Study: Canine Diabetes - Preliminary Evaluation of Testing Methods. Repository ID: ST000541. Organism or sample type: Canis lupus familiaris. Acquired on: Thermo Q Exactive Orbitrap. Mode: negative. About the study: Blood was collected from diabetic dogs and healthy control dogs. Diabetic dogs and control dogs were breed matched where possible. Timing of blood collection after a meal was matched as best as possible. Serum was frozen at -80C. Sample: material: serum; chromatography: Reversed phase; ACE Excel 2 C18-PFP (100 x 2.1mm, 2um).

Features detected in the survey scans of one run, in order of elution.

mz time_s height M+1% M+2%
171.0664 487 1.4e5 - -
273.0411 487 1.2e5 12 37
361.0126 487 1.1e5 17 -
413.0277 487 9.2e4 19 -
515.1246 487 8.9e4 28 -
210.0772 487 3.0e5 13 -
143.0713 487 1.6e5 - -
127.0765 487 1.2e5 - -
240.9846 487 1.0e5 - -
291.0179 487 1.4e5 - -
245.0123 488 4.7e5 10 5
153.0193 488 2.5e5 7 -
129.9758 488 9.1e4 - -
119.9470 488 8.8e4 - -
440.2513 488 1.1e5 25 -
104.9537 489 1.7e5 - -
215.0922 489 1.3e5 11 -
135.0451 489 2.1e5 - -
201.1132 489 1.4e5 10 -
310.9309 489 1.1e5 - -
281.0600 490 1.1e5 17 -
306.1015 490 3.5e5 13 5
427.2335 490 8.5e4 26 -
163.0436 491 7.2e5 10 5
196.0615 491 2.6e5 11 -
297.0614 491 1.7e5 16 -
185.0278 492 2.8e5 9 5
79.9564 492 1.2e5 - -
135.9710 492 9.2e4 - -
237.1244 492 1.0e5 15 -
215.0921 492 9.5e4 - -
296.9072 493 1.4e5 - -
298.9045 493 1.3e5 - -
260.0596 493 1.2e5 - -
258.9917 493 2.5e5 11 -
242.0131 493 8.4e4 - -
457.2074 494 9.5e4 20 -
370.0426 494 8.8e4 - -
302.0555 494 4.3e5 11 -
230.0561 494 2.4e5 - -
299.9670 494 1.5e5 - -
308.0724 494 1.4e5 - -
367.1845 494 1.2e5 - -
407.0892 494 3.9e5 25 -
345.2030 494 3.1e5 21 -
208.0749 494 3.0e5 13 34
297.9706 494 2.0e5 - -
469.0595 494 1.0e5 - -
232.1163 494 1.9e5 - -
426.1205 494 8.8e4 - -
187.8607 495 1.8e5 - -
234.0316 495 1.3e5 - -
468.0221 495 8.7e4 16 -
230.0253 495 3.8e5 - -
485.0560 495 2.6e5 30 -
470.0696 495 2.4e5 24 -
360.9909 495 2.1e5 - -
163.8395 495 2.0e5 - -
323.9794 495 1.3e5 - -
145.0869 495 1.2e5 - -
341.9599 495 7.1e5 12 7
195.8110 495 6.4e5 - -
199.8053 495 4.3e5 - -
291.9588 495 3.6e5 16 6
489.1005 495 3.0e5 26 -
132.0448 495 2.9e5 - -
255.8216 495 2.2e5 - -
271.9576 495 1.7e5 - -
180.0299 495 1.7e5 - -
79.9537 495 1.6e5 - -
508.9641 495 1.2e5 - -
310.9906 495 1.1e5 - -
463.0740 495 8.7e4 - -
158.8467 495 5.6e5 - -
425.0118 495 4.9e5 20 15
444.0429 495 3.5e5 23 11
257.8191 495 2.1e5 - -
151.0757 495 1.7e5 - -
288.9914 495 1.6e5 - -
80.9643 495 1.3e5 - -
261.1245 495 1.2e5 - -
168.8359 495 1.2e5 - -
210.9940 495 1.1e5 - -
269.9608 495 4.6e5 - -
306.1012 495 2.5e5 15 -
347.9768 495 2.3e5 - -
508.1311 495 1.9e5 26 -
189.8584 495 1.2e5 - -
158.0823 496 2.7e5 7 -
409.9475 496 1.7e5 - -
170.8334 496 1.6e5 - -
357.9329 496 1.3e5 - -
281.9836 496 9.7e4 - -
331.9311 496 8.3e4 - -
427.0577 496 2.1e5 21 -
74.0239 496 2.0e5 - -
82.9714 496 9.8e4 - -
322.0243 496 2.3e5 16 -
228.0434 496 1.9e5 - -
250.0251 496 1.4e5 - -
